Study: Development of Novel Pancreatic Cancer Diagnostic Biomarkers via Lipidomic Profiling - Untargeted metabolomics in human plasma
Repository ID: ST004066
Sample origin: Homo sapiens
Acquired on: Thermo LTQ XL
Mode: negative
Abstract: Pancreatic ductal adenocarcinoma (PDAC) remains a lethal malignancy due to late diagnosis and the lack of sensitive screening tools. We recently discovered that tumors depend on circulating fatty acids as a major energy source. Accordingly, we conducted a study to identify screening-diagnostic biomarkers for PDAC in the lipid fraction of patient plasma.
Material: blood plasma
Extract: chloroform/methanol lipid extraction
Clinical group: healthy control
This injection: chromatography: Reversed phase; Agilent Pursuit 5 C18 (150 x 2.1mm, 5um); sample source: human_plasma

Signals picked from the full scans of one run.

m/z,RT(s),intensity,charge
91.004,8,6.4e5,-
91.004,12,6.0e5,-
129.975,43,5.4e4,-
160.842,63,9.2e5,-
162.839,63,8.6e5,-
197.807,63,5.3e5,-
195.810,63,3.9e5,-
164.836,63,3.0e5,-
94.925,65,1.3e6,-
152.883,65,1.3e6,-
150.886,65,1.3e6,-
268.800,65,9.1e5,-
210.842,65,7.4e5,-
270.797,65,6.1e5,-
208.845,65,5.9e5,-
266.803,65,5.8e5,-
154.880,65,4.1e5,-
212.839,65,3.3e5,-
108.902,65,2.6e5,-
96.922,65,2.4e5,-
215.032,66,3.4e6,-
284.774,66,3.5e5,-
217.029,66,1.1e6,-
92.928,67,1.2e6,-
160.915,69,5.0e5,-
218.873,69,3.4e5,-
162.912,69,3.0e5,-
102.957,71,1.9e6,-
104.954,71,6.6e5,-
170.944,71,5.7e5,-
228.902,71,4.9e5,-
220.870,71,3.7e5,-
230.899,71,2.7e5,-
179.056,71,1.4e6,-
225.061,71,1.4e6,-
209.066,71,4.1e5,-
269.087,73,3.0e5,-
238.931,75,4.7e5,-
112.985,75,2.9e6,-
180.972,75,5.4e5,-
248.959,75,4.2e5,-
306.918,75,2.2e5,-
157.011,78,2.9e5,-
146.983,79,2.8e5,-
91.004,80,5.3e5,-
269.087,80,4.1e5,-
89.024,80,3.2e5,-
167.020,81,3.2e5,-
152.883,82,3.6e5,-
150.886,82,3.6e5,-
268.800,82,2.3e5,-
210.841,82,2.2e5,-
208.844,82,1.7e5,-
108.902,82,1.7e5,-
270.797,82,1.5e5,-
129.055,84,4.3e5,-
367.157,84,2.9e5,-
197.807,95,6.5e5,-
195.810,95,5.0e5,-
199.804,95,3.0e5,-
160.842,97,1.0e6,-
162.839,97,9.4e5,-
164.836,97,3.3e5,-
410.220,106,2.2e6,1
421.252,107,4.3e5,-
374.243,108,2.4e5,-
420.249,108,1.8e6,-
239.091,111,2.7e5,-
164.846,122,2.0e5,-
293.174,127,1.3e6,1
329.151,127,5.5e5,-
351.133,127,2.2e5,-
164.836,127,2.1e5,-
331.148,127,1.7e5,-
191.107,127,1.7e5,-
255.821,132,1.7e5,-
219.844,133,1.2e5,-
164.927,133,1.1e5,-
390.238,136,1.4e5,-
343.993,136,7.2e4,-
426.215,137,9.7e4,-
329.232,140,1.2e5,-
91.004,146,1.4e6,-
212.978,146,6.1e5,-
168.989,146,2.4e5,-
104.954,146,2.3e5,-
170.944,146,2.1e5,-
257.818,146,1.8e5,-
89.024,146,1.8e5,-
174.955,146,1.7e5,-
164.927,146,1.6e5,-
162.982,146,1.4e5,-
228.902,146,1.1e5,-
160.915,147,7.4e4,-
267.123,151,1.5e5,-
129.055,152,4.9e4,-
162.982,156,7.6e4,-
154.974,156,5.5e4,-
481.278,158,1.1e5,-
265.147,161,2.1e5,-
233.154,166,8.6e4,-
277.143,171,6.5e4,-
239.164,174,8.3e4,-
306.918,177,6.4e4,-
242.942,177,6.1e4,-
316.947,178,6.0e4,-
311.167,179,1.7e5,-
239.066,179,7.0e4,-
391.295,190,4.6e6,1
427.271,190,1.0e6,1
459.282,190,3.0e5,1
91.004,190,2.7e5,-
449.253,190,2.2e5,-
325.183,194,2.0e5,-
293.178,196,2.9e5,-
241.180,196,1.1e5,-
162.982,196,5.5e4,-
250.144,198,1.0e6,1
112.985,202,1.0e6,-
248.959,202,2.2e5,-
180.972,202,2.1e5,-
238.931,202,1.4e5,-
316.946,202,9.4e4,-
170.944,202,8.7e4,-
306.918,202,7.2e4,-
242.942,202,5.3e4,-
228.902,202,4.4e4,-
323.170,204,2.7e5,-
313.141,204,2.1e5,-
315.138,204,8.1e4,-
277.165,204,7.3e4,-
339.198,207,1.8e5,-
297.242,208,5.3e4,-
321.210,208,6.8e4,-
228.902,210,3.1e4,-
243.195,212,5.3e4,-
485.280,212,5.2e4,-
512.297,215,1.6e5,1
586.312,216,1.3e5,1
498.260,218,7.2e4,-
562.313,218,4.0e4,-
321.209,221,5.9e4,-
473.281,223,4.2e5,1
528.284,223,5.0e4,-
606.299,223,3.5e4,-
89.024,223,3.2e4,-
538.313,224,4.3e5,1
378.240,224,6.9e4,-
157.011,224,3.2e4,-
269.211,225,4.0e4,-
249.148,229,9.3e4,-
612.328,230,1.8e5,1
349.240,230,1.7e5,-
524.276,232,3.9e5,1
588.327,232,2.5e5,1
526.313,232,8.6e4,-
500.275,233,2.1e5,1
564.328,234,1.5e6,1
295.226,234,9.1e4,-
554.300,235,1.1e5,-
476.276,235,4.5e5,1
632.315,235,6.0e4,-
346.175,238,6.4e4,-
379.233,240,1.0e5,-
102.957,241,5.0e4,-
157.011,241,3.2e4,-
248.959,242,9.5e4,-
345.242,242,4.5e4,-
590.344,243,4.7e4,-
271.227,244,5.2e4,-
540.328,247,4.0e6,1
115.252,247,3.4e4,-
154.974,247,6.7e4,-
480.307,247,5.7e4,-
452.276,248,3.3e5,1
530.299,248,1.8e5,1
608.315,249,7.9e4,-
339.231,249,5.6e5,1
218.971,249,4.1e4,-
297.242,251,1.6e5,-
566.343,252,1.0e6,1
556.315,252,7.7e4,-
478.292,253,1.4e5,-
634.330,253,6.0e4,-
301.216,254,2.0e5,-
271.227,255,8.6e5,1
339.214,255,1.5e5,-
313.237,255,1.4e5,-
277.216,256,8.8e4,-
465.339,258,1.1e5,1
524.334,258,1.3e5,1
436.281,258,9.7e4,-
495.313,259,4.6e4,-
157.011,260,3.7e4,-
554.344,260,1.3e5,-
297.242,261,6.9e4,-
102.957,262,8.8e4,-
238.931,262,5.5e4,-
306.918,262,3.2e4,-
316.947,263,1.4e5,-
